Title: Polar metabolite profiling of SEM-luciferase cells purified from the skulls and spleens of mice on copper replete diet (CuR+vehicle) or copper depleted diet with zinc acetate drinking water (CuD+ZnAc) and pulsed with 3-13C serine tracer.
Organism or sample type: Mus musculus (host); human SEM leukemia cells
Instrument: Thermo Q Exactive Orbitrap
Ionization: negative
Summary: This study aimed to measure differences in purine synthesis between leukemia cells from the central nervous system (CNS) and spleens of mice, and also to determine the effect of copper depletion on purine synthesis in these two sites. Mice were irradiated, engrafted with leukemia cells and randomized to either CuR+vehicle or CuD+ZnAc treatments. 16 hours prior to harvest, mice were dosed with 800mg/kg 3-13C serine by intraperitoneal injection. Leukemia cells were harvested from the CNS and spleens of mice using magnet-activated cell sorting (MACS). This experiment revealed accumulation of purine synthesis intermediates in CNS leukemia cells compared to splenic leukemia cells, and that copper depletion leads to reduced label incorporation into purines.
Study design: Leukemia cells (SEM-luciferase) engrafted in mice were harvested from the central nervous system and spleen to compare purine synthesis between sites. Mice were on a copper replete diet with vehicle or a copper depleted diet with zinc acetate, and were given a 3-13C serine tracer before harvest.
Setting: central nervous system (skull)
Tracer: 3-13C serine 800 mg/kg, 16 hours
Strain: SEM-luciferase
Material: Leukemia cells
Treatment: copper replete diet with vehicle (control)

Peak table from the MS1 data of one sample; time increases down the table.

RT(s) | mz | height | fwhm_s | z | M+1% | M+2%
3 | 98.949 | 5.5e5 | 12 | - | - | -
13 | 123.902 | 9.2e5 | 88 | - | - | -
25 | 135.945 | 3.2e6 | 11 | - | - | -
30 | 116.929 | 1.1e6 | 16 | - | - | -
31 | 400.870 | 1.6e5 | 91 | - | - | -
38 | 350.872 | 1.7e5 | 94 | - | - | -
41 | 416.844 | 1.4e5 | 91 | - | - | -
43 | 135.946 | 3.1e6 | 16 | - | - | -
43 | 100.986 | 2.1e6 | 49 | - | - | -
46 | 135.946 | 3.2e6 | 5 | - | - | -
48 | 116.929 | 1.1e6 | 60 | - | - | -
48 | 145.052 | 1.2e5 | 12 | - | - | -
48 | 228.013 | 1.1e5 | 25 | - | - | -
52 | 135.946 | 3.1e6 | 5 | - | - | -
52 | 334.897 | 2.4e5 | 94 | - | - | -
55 | 125.900 | 2.8e5 | 12 | - | - | -
57 | 203.987 | 1.3e5 | 69 | - | - | -
59 | 178.935 | 1.7e5 | 87 | - | - | -
60 | 135.945 | 3.4e6 | 15 | - | - | -
60 | 125.900 | 2.4e5 | 5 | - | - | -
64 | 232.925 | 2.1e5 | 25 | - | - | -
64 | 194.941 | 1.2e5 | 51 | - | - | -
68 | 107.037 | 4.3e5 | 6 | - | - | -
68 | 171.068 | 4.0e5 | 5 | - | - | -
68 | 125.900 | 2.9e5 | 20 | - | - | -
68 | 134.036 | 2.8e5 | 5 | - | - | -
68 | 130.041 | 2.6e5 | 6 | - | - | -
68 | 175.063 | 2.3e5 | 9 | - | - | -
68 | 133.052 | 2.1e5 | 12 | - | - | -
68 | 189.079 | 1.9e5 | 11 | - | - | -
68 | 185.083 | 1.6e5 | 61 | - | - | -
68 | 187.062 | 1.6e5 | 23 | - | - | -
68 | 121.041 | 1.4e5 | 23 | - | - | -
68 | 200.095 | 1.3e5 | 11 | - | - | -
68 | 147.068 | 1.3e5 | 15 | - | - | -
68 | 210.079 | 1.3e5 | 9 | - | - | -
68 | 198.079 | 1.3e5 | 9 | - | - | -
68 | 146.927 | 1.0e5 | 55 | - | - | -
68 | 107.025 | 1.0e5 | 14 | - | - | -
73 | 162.961 | 1.4e6 | 85 | - | - | -
73 | 122.968 | 1.3e6 | 108 | - | - | -
73 | 80.012 | 8.2e5 | 165 | - | - | -
73 | 228.932 | 7.8e5 | 84 | - | - | -
73 | 166.958 | 4.8e5 | 127 | - | - | -
73 | 184.968 | 3.0e5 | 106 | - | - | -
73 | 182.932 | 2.3e5 | 81 | - | - | -
73 | 206.951 | 1.7e5 | 65 | - | - | -
73 | 268.925 | 1.4e5 | 92 | - | - | -
73 | 92.026 | 1.1e5 | 43 | - | - | -
74 | 100.986 | 2.4e6 | 116 | - | - | -
74 | 144.976 | 2.7e5 | 90 | - | - | -
78 | 310.879 | 2.3e5 | 95 | - | - | -
80 | 409.168 | 1.1e5 | 61 | - | - | -
81 | 107.037 | 3.5e5 | 5 | - | - | -
81 | 163.063 | 3.4e5 | 5 | - | - | -
81 | 121.052 | 2.4e5 | 6 | - | - | -
81 | 171.961 | 1.7e5 | 51 | - | - | -
81 | 202.073 | 1.4e5 | 25 | - | - | -
81 | 337.014 | 9.9e4 | 44 | - | - | -
82 | 91.030 | 3.5e5 | 92 | - | - | -
82 | 95.986 | 3.3e5 | 109 | - | - | -
84 | 140.979 | 3.6e5 | 104 | - | - | -
84 | 294.905 | 2.2e5 | 91 | - | - | -
85 | 182.989 | 1.2e5 | 60 | - | - | -
87 | 135.945 | 3.9e6 | 20 | - | - | -
87 | 132.057 | 7.5e5 | 5 | - | - | -
87 | 107.037 | 5.0e5 | 5 | - | - | -
87 | 148.052 | 4.6e5 | 5 | - | - | -
87 | 163.063 | 4.4e5 | 5 | - | - | -
87 | 244.906 | 4.0e5 | 84 | - | - | -
87 | 171.068 | 3.7e5 | 5 | - | - | -
87 | 121.052 | 3.6e5 | 5 | - | - | -
87 | 145.052 | 3.3e5 | 5 | - | - | -
87 | 122.036 | 2.6e5 | 6 | - | - | -
87 | 159.068 | 2.5e5 | 5 | - | - | -
87 | 157.052 | 2.4e5 | 5 | - | - | -
87 | 120.057 | 2.4e5 | 18 | - | - | -
87 | 150.068 | 2.1e5 | 8 | - | - | -
87 | 177.079 | 2.0e5 | 25 | - | - | -
87 | 82.041 | 1.8e5 | 33 | - | - | -
87 | 198.079 | 1.7e5 | 13 | - | - | -
87 | 145.984 | 1.7e5 | 67 | - | - | -
87 | 162.068 | 1.7e5 | 27 | - | - | -
87 | 295.138 | 1.3e5 | 69 | - | - | -
87 | 97.041 | 1.2e5 | 63 | - | - | -
87 | 108.021 | 1.0e5 | 19 | - | - | -
87 | 168.009 | 9.8e4 | 41 | - | - | -
88 | 188.940 | 6.3e5 | 84 | - | - | -
88 | 204.914 | 5.6e5 | 83 | - | - | -
88 | 138.942 | 3.3e5 | 87 | - | - | -
88 | 125.901 | 2.8e5 | 16 | - | - | -
88 | 134.974 | 1.6e5 | 54 | - | - | -
89 | 213.013 | 1.4e5 | 39 | - | - | -
92 | 241.145 | 1.2e5 | 55 | - | - | -
94 | 351.013 | 3.2e5 | 85 | - | - | -
96 | 72.993 | 1.9e5 | 75 | - | - | -
96 | 328.185 | 1.2e5 | 62 | - | - | -
96 | 94.984 | 1.0e5 | 8 | - | - | -
98 | 135.945 | 3.9e6 | 12 | - | - | -
98 | 295.886 | 2.4e5 | 12 | - | - | -
